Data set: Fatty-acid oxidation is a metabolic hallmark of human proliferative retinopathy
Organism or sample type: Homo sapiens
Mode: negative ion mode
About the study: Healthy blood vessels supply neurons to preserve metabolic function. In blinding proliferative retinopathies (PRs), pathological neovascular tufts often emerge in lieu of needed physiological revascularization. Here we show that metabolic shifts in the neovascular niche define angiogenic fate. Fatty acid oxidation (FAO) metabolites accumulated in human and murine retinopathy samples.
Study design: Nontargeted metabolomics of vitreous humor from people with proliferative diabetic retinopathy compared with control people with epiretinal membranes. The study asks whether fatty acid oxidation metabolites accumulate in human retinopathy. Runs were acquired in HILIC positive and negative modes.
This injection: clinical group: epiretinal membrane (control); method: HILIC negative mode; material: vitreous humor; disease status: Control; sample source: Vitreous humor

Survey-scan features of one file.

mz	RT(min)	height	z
96.976	5.35	3.5e6	-
173.958	5.38	1.9e6	-
172.958	5.39	1.7e7	-
87.009	5.39	7.5e6	-
96.976	5.41	2.5e6	-
172.958	5.44	1.8e7	-
96.976	5.44	2.5e6	-
87.009	5.51	7.9e6	-
87.009	5.52	8.0e6	-
87.009	5.56	8.2e6	-
89.024	5.61	3.9e6	-
156.991	5.61	2.9e6	-
87.009	5.62	8.3e6	-
172.958	5.66	1.9e7	-
94.981	5.69	5.5e6	-
87.009	5.70	8.6e6	-
127.001	5.70	2.0e6	-
94.981	5.71	5.5e6	-
87.009	5.80	8.3e6	-
94.981	5.80	6.0e6	-
127.001	5.80	1.9e6	-
87.009	5.82	7.2e6	-
87.009	5.91	7.3e6	-
89.024	5.91	3.5e6	-
87.009	5.97	6.9e6	-
87.009	5.99	6.5e6	-
87.009	6.06	5.9e6	-
94.981	6.06	5.9e6	-
94.981	6.09	5.8e6	-
87.009	6.11	5.1e6	-
94.981	6.20	5.8e6	-
87.009	6.20	4.6e6	-
87.009	6.22	4.6e6	-
94.981	6.24	6.1e6	-
87.009	6.42	3.0e6	-
94.981	6.46	6.4e6	-
87.009	6.52	2.4e6	-
87.009	6.53	2.2e6	-
94.981	6.59	6.4e6	-
172.958	6.66	2.6e7	-
511.328	6.77	2.0e6	-
172.958	6.78	2.8e7	-
94.981	6.78	7.2e6	-
89.024	6.83	2.7e6	-
89.024	6.87	2.4e6	-
89.024	7.03	2.4e6	-
94.981	7.04	6.9e6	-
172.958	7.08	3.0e7	-
94.981	7.08	6.7e6	-
89.024	7.08	2.3e6	-
94.981	7.11	6.9e6	-
155.002	7.11	2.4e6	1
89.024	7.11	2.4e6	-
174.041	7.15	1.3e7	-
89.024	7.15	2.3e6	-
155.002	7.17	2.4e6	-
94.981	7.17	7.3e6	-
161.046	7.17	5.1e6	-
89.024	7.20	2.2e6	-
89.024	7.23	2.2e6	-
94.981	7.23	7.4e6	-
172.958	7.26	3.1e7	-
89.024	7.26	2.2e6	-
131.035	7.27	2.7e6	-
94.981	7.28	7.9e6	-
155.002	7.28	2.4e6	-
117.019	7.32	2.0e7	1
73.029	7.32	1.9e6	1
89.024	7.37	2.3e6	-
133.014	7.39	1.7e7	1
94.981	7.39	7.8e6	-
115.004	7.39	3.7e6	-
172.958	7.41	3.3e7	-
89.024	7.41	2.2e6	-
147.030	7.41	1.2e7	1
155.002	7.41	2.6e6	-
94.981	7.42	7.5e6	-
89.024	7.42	2.1e6	-
155.002	7.44	2.4e6	-
94.981	7.47	7.9e6	-
172.958	7.50	3.5e7	-
89.024	7.50	2.0e6	-
87.045	7.55	2.3e6	-
103.004	7.57	2.3e6	1
94.981	7.58	7.8e6	-
155.002	7.58	2.5e6	-
117.019	7.58	2.1e6	1
87.045	7.58	4.0e6	1
103.004	7.58	2.3e6	1
89.024	7.58	2.0e6	-
155.002	7.60	2.6e6	-
87.045	7.61	2.9e6	-
94.981	7.63	7.6e6	-
172.958	7.63	3.5e7	-
239.093	7.66	2.2e6	1
165.041	7.68	2.5e6	-
89.024	7.68	2.0e6	-
89.024	7.73	1.9e6	-
155.002	7.75	2.6e6	-
172.958	7.78	3.9e7	-
89.024	7.78	2.0e6	-
94.981	7.78	8.5e6	-
76.970	7.83	1.9e6	-
94.981	7.86	9.3e6	-
171.066	7.86	2.3e6	1
96.960	7.87	3.0e7	-
76.970	7.87	2.2e6	-
96.960	7.88	3.5e7	1
94.981	7.88	9.1e6	-
89.024	7.88	1.9e6	-
88.988	7.89	5.3e6	1
155.002	7.93	2.6e6	-
155.002	7.97	2.6e6	-
89.024	7.97	1.9e6	-
89.024	7.99	2.0e6	-
155.002	8.01	2.6e6	-
94.981	8.03	7.6e6	-
155.002	8.03	2.8e6	-
89.024	8.03	2.0e6	-
89.024	8.05	2.2e6	-
94.981	8.06	7.7e6	-
254.982	8.06	2.0e6	1
89.024	8.07	2.1e6	-
76.970	8.12	1.9e6	-
94.981	8.18	8.2e6	-
155.002	8.19	2.6e6	-
76.970	8.19	2.0e6	-
172.958	8.21	4.3e7	-
155.002	8.21	2.7e6	-
76.970	8.24	2.0e6	-
155.002	8.26	2.8e6	-
121.030	8.28	2.2e6	-
94.981	8.30	8.4e6	-
165.019	8.30	4.7e6	1
76.970	8.30	2.0e6	-
121.030	8.30	2.3e6	1
94.981	8.33	8.8e6	-
94.981	8.34	8.9e6	-
155.002	8.35	3.0e6	-
94.981	8.41	9.1e6	-
76.970	8.41	2.0e6	-
76.970	8.45	2.2e6	-
155.002	8.46	2.9e6	-
76.970	8.49	2.0e6	-
94.981	8.51	9.4e6	-
94.981	8.53	9.3e6	-
155.002	8.54	2.9e6	-
94.981	8.54	8.7e6	-
94.981	8.58	8.1e6	-
94.981	8.60	8.9e6	-
94.981	8.62	9.0e6	-
76.970	8.62	2.1e6	-
94.981	8.68	9.2e6	1
172.958	8.68	4.7e7	-
155.002	8.69	3.3e6	-
94.981	8.70	9.2e6	-
172.958	8.74	4.7e7	-
76.970	8.76	2.0e6	-
94.981	8.81	9.1e6	-
76.970	8.81	2.1e6	-
253.021	8.84	2.0e6	-
94.981	8.85	9.1e6	-
76.970	8.85	2.1e6	-
94.981	8.90	8.9e6	-
76.970	8.90	2.0e6	-
94.981	8.91	8.7e6	-
94.981	8.93	8.8e6	-
76.970	8.95	2.1e6	-
76.970	9.01	2.0e6	-
94.981	9.04	8.9e6	-
76.970	9.04	2.0e6	-
94.981	9.06	9.5e6	-
76.970	9.06	2.2e6	-
116.929	9.07	2.2e6	-
194.906	9.09	2.5e6	-
94.981	9.09	9.0e6	-
155.002	9.14	3.3e6	-
94.981	9.14	9.2e6	-
94.981	9.18	9.4e6	-
94.981	9.19	8.7e6	-
76.970	9.20	2.1e6	-
76.970	9.24	1.9e6	-
172.958	9.34	5.4e7	-
94.981	9.35	9.4e6	-
94.981	9.36	9.9e6	-
76.970	9.36	2.0e6	-
292.892	9.40	2.1e6	-
172.958	9.40	5.8e7	1
155.002	9.42	3.8e6	-
76.970	9.42	2.1e6	-
76.970	9.43	1.9e6	-
232.925	9.46	1.1e7	-
94.981	9.46	9.1e6	-
89.024	9.54	1.9e6	-
89.024	9.55	2.0e6	-
191.012	9.60	3.2e6	-
85.029	9.60	2.0e6	-
94.981	9.62	5.8e6	-
191.029	9.62	3.3e6	1
191.011	9.62	2.7e6	-
193.024	9.64	6.3e6	-
112.012	9.64	2.3e6	1
87.009	9.65	6.0e6	1
217.003	9.65	4.6e6	1
191.020	9.65	4.3e8	1
111.009	9.65	4.4e7	1
173.009	9.65	7.9e6	-
94.981	9.65	5.8e6	-
129.019	9.65	5.4e6	-
94.981	9.67	5.9e6	-
85.029	9.67	2.6e6	1
172.958	9.68	2.6e7	-
191.030	9.69	2.3e6	-
191.012	9.71	2.3e6	-
76.970	9.74	2.0e6	-
94.981	9.75	8.6e6	-
94.981	9.83	8.8e6	-
155.002	9.85	3.6e6	-
94.981	9.90	7.7e6	-
172.958	9.93	6.0e7	-
89.024	9.93	2.0e6	-
172.958	9.96	5.4e7	-
94.981	9.97	6.6e6	-
85.029	9.97	3.9e6	-
85.029	9.99	5.4e6	-
111.009	9.99	2.4e6	1
173.009	9.99	1.4e7	-
129.019	9.99	1.3e7	1
94.981	10.00	7.7e6	-
172.958	10.01	5.4e7	-
111.009	10.02	2.4e6	-
85.029	10.03	3.2e6	-
89.024	10.03	1.9e6	-
94.981	10.04	7.7e6	-
94.981	10.06	7.6e6	-
94.981	10.14	8.4e6	-
94.981	10.20	8.5e6	-
310.036	10.21	3.0e6	-
94.981	10.39	8.0e6	-
94.981	10.41	7.3e6	-
172.958	10.46	6.3e7	-
94.981	10.46	7.4e6	-
94.981	10.48	7.2e6	-
94.981	10.61	6.6e6	-
94.981	10.74	8.3e6	-
94.981	10.76	7.6e6	-
172.958	10.82	6.4e7	-
94.981	10.82	7.7e6	-
343.046	10.83	3.1e6	-
94.981	11.09	8.1e6	-
94.981	11.13	7.4e6	-
94.981	11.16	8.1e6	-
94.981	11.24	7.5e6	-
94.981	11.28	8.2e6	-
172.958	11.35	6.5e7	-
232.979	11.35	3.0e6	-
232.925	11.35	1.8e7	-
173.958	11.35	6.6e6	-
233.924	11.35	2.7e6	1
292.946	11.40	2.6e6	-
94.981	11.46	8.1e6	-
94.981	11.50	8.1e6	-
94.981	11.65	8.0e6	-
94.981	11.75	8.1e6	-
94.981	11.92	7.7e6	-
94.981	11.95	7.6e6	-
310.902	11.97	5.6e6	-
94.981	12.01	7.9e6	-
419.089	12.06	2.5e6	-
94.981	12.09	8.5e6	-
94.981	12.15	8.0e6	-
292.892	12.28	5.9e6	-
370.869	12.28	3.0e6	-
172.958	12.34	5.7e7	-
94.981	12.34	8.0e6	-
94.981	12.43	8.3e6	-
94.981	12.51	7.3e6	-
419.089	12.56	2.6e6	-
94.981	12.60	7.0e6	-
94.981	12.63	7.5e6	-
94.981	12.67	7.8e6	-
94.981	12.72	7.9e6	-
94.981	12.81	8.1e6	-
94.981	12.84	7.6e6	-
94.981	12.88	7.1e6	-
120.523	12.90	2.9e6	-
120.022	12.91	2.0e7	-
94.981	12.92	7.0e6	-
120.022	12.92	2.4e7	-
142.017	12.92	1.4e7	1
164.012	12.92	1.3e7	2
329.031	12.92	5.9e6	1
120.523	12.95	3.6e6	-
196.053	12.96	2.5e6	1
142.518	12.96	2.4e6	-
142.518	12.99	2.0e6	-
172.958	13.01	5.2e7	-
94.981	13.01	7.2e6	-
94.981	13.05	6.9e6	-
94.981	13.14	6.7e6	-
94.981	13.20	6.4e6	-
94.981	13.24	7.2e6	-
172.958	13.26	5.6e7	-
94.981	13.35	7.1e6	-
94.981	13.50	6.5e6	-
94.981	13.68	7.1e6	-
94.981	13.78	8.0e6	-
94.981	13.90	1.0e7	-
172.958	13.91	6.4e7	-
174.955	13.91	4.6e6	-
155.002	13.94	4.9e6	-
94.981	13.94	9.5e6	-
94.981	14.10	1.0e7	-
76.970	14.11	2.2e6	-
248.973	14.14	2.6e6	1
511.328	14.14	1.9e6	-
76.970	14.14	1.9e6	-
89.024	14.17	2.0e6	-
89.024	14.22	2.0e6	-
141.017	14.25	1.9e6	-
89.024	14.25	2.1e6	-
89.024	14.33	2.2e6	-
94.981	14.37	7.3e6	-
89.024	14.38	2.3e6	-
94.981	14.44	6.3e6	-
141.017	14.45	2.0e6	-
155.002	14.46	2.9e6	-
89.024	14.69	2.7e6	-
255.233	14.80	4.6e6	-
89.024	14.83	3.4e6	-
89.024	14.87	3.2e6	-
155.002	14.90	2.1e6	1
172.958	14.96	4.1e7	-
248.973	14.96	1.0e7	-
76.970	14.98	2.0e6	-
89.024	14.99	2.2e6	-
155.002	15.01	2.2e6	-
76.970	15.01	2.1e6	-
141.017	15.04	2.3e6	-
94.981	15.04	7.5e6	-
76.970	15.07	2.5e6	-
94.981	15.07	8.2e6	-
76.970	15.10	3.0e6	-
141.017	15.18	2.1e6	-
76.970	15.19	3.5e6	-
94.981	15.22	9.3e6	-
76.970	15.23	3.7e6	-
141.017	15.26	2.0e6	-
76.970	15.28	3.9e6	-
94.981	15.31	1.1e7	-
76.970	15.31	4.2e6	-
141.017	15.35	2.0e6	-
76.970	15.36	4.3e6	-
76.970	15.39	4.3e6	-
123.012	15.40	1.9e6	-
90.986	15.41	2.2e6	-
76.970	15.42	4.7e6	-
123.012	15.42	2.1e6	-
94.981	15.42	1.1e7	-
76.970	15.44	5.0e6	-
123.012	15.45	2.6e6	-
172.958	15.46	2.7e7	-
123.012	15.48	3.1e6	-
90.986	15.48	2.7e6	-
172.958	15.52	2.5e7	-
76.970	15.52	5.0e6	-
123.012	15.52	3.5e6	-
94.981	15.54	1.0e7	-
123.012	15.55	3.7e6	-
123.012	15.58	3.8e6	-
90.986	15.59	3.2e6	-
76.970	15.61	5.1e6	-
123.012	15.61	4.3e6	-
94.981	15.62	8.3e6	-
90.986	15.63	3.6e6	-
76.970	15.64	5.4e6	-
123.012	15.64	4.8e6	-
90.986	15.65	3.4e6	1
76.970	15.67	5.0e6	-
90.986	15.69	3.8e6	-
76.970	15.70	5.4e6	-
90.986	15.76	4.0e6	-
90.986	15.82	4.2e6	-
172.958	15.86	2.1e7	1
90.986	15.87	4.3e6	-
90.986	15.90	4.1e6	-
90.986	15.95	4.3e6	-
